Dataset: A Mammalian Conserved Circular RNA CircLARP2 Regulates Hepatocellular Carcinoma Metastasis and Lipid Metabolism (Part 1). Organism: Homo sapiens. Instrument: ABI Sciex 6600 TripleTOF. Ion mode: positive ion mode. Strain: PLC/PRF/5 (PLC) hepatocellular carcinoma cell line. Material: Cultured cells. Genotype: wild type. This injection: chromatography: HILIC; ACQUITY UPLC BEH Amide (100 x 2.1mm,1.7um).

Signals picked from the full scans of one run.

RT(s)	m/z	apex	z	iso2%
794	846.6712	2.2e7	1	11
794	618.6170	1.3e7	1	8
794	942.7222	1.2e7	1	19
794	858.6812	3.5e6	1	-
794	669.5432	3.4e6	1	-
794	676.5344	2.0e6	-	-
794	865.6512	1.8e6	1	-
794	998.6879	1.6e6	1	-
794	1005.7907	1.6e6	1	-
795	1014.7402	3.5e6	1	-
796	849.6815	2.5e7	1	-
796	668.6523	4.1e6	1	13
796	992.7588	4.0e6	1	19
796	1225.8258	3.4e6	1	26
796	841.7160	2.2e6	1	-
797	856.6771	2.0e7	1	-
797	770.6035	4.1e6	1	-
797	675.5314	3.5e6	-	-
797	385.2729	2.4e6	-	-
797	796.6173	2.4e6	1	-
798	878.6551	1.9e6	1	29
798	822.6299	1.2e7	-	-
798	833.7091	4.1e6	1	13
798	882.6932	2.5e6	1	-
798	653.5471	2.1e6	1	-
798	1633.3385	2.0e6	1	61
798	1602.3553	1.6e6	1	61
798	670.5748	1.6e6	1	-
799	850.6663	1.1e7	1	-
799	839.6387	9.8e6	1	16
799	891.6530	5.2e6	1	13
799	764.5925	3.9e6	1	-
799	885.6357	2.7e6	1	17
799	783.6709	1.7e6	-	-
800	832.6196	4.8e6	1	-
800	872.6473	1.9e6	1	-
801	1159.8205	5.7e6	1	-
801	631.5264	4.5e6	1	11
801	1194.8552	2.4e6	1	40
802	1215.7842	3.7e6	1	38
803	1177.8277	2.2e7	1	32
804	1162.8162	1.1e7	1	23
804	1184.7990	8.2e6	1	30
804	798.6332	5.3e6	1	-
804	658.6482	4.1e6	1	-
804	657.5417	4.0e6	-	-
804	1222.8855	3.8e6	1	-
804	1144.8064	2.8e6	1	26
805	644.5940	4.4e6	1	-
806	622.6119	1.2e7	1	-
806	604.6016	3.5e6	1	-
806	924.7422	2.9e6	-	-
806	652.6225	2.1e6	1	45
807	1155.7711	1.8e6	-	-
807	1376.8805	1.7e6	-	-
808	618.5786	3.8e6	1	-
809	828.6805	1.8e7	1	-
809	650.6431	1.8e7	1	11
809	1181.8586	1.6e7	1	27
809	596.5963	1.6e7	1	8
809	264.2680	1.6e7	1	3
809	956.7376	1.6e7	1	16
809	834.6763	1.4e7	1	-
809	974.7480	1.3e7	1	20
809	614.6221	1.3e7	1	10
809	1174.7560	1.2e7	1	36
809	812.6957	1.2e7	-	-
809	944.7082	9.3e6	1	-
809	794.6849	8.6e6	1	-
809	593.5967	6.7e6	1	10
809	578.5859	4.0e6	1	-
809	904.7144	3.3e6	1	17
809	602.6217	2.0e6	-	-
809	925.7461	1.8e6	1	-
809	878.6978	1.9e7	1	17
809	1153.8278	6.1e6	1	33
809	1220.7531	3.4e6	1	25
809	1156.2764	2.4e6	2	-
809	655.5647	2.3e6	1	-
809	1227.7728	2.2e6	1	-
811	666.6379	9.0e6	1	-
811	786.6799	8.0e6	-	-
811	677.5458	6.3e6	1	-
811	606.6171	4.1e6	1	-
811	1363.8769	2.7e6	1	45
811	830.6936	2.3e6	1	31
812	808.6613	1.6e7	1	-
812	824.6458	1.0e7	1	-
812	1226.7674	3.7e6	-	-
812	678.6494	2.5e6	-	-
812	832.2386	2.3e7	1	64
812	688.6199	9.4e6	1	10
812	972.7394	8.3e6	1	-
812	1290.1993	4.2e6	1	45
812	874.6642	4.1e6	1	-
812	827.6666	2.6e6	-	-
812	900.6801	2.5e6	-	-
812	860.2719	2.2e6	1	59
813	648.6275	1.4e7	1	-
813	598.5908	1.2e7	1	-
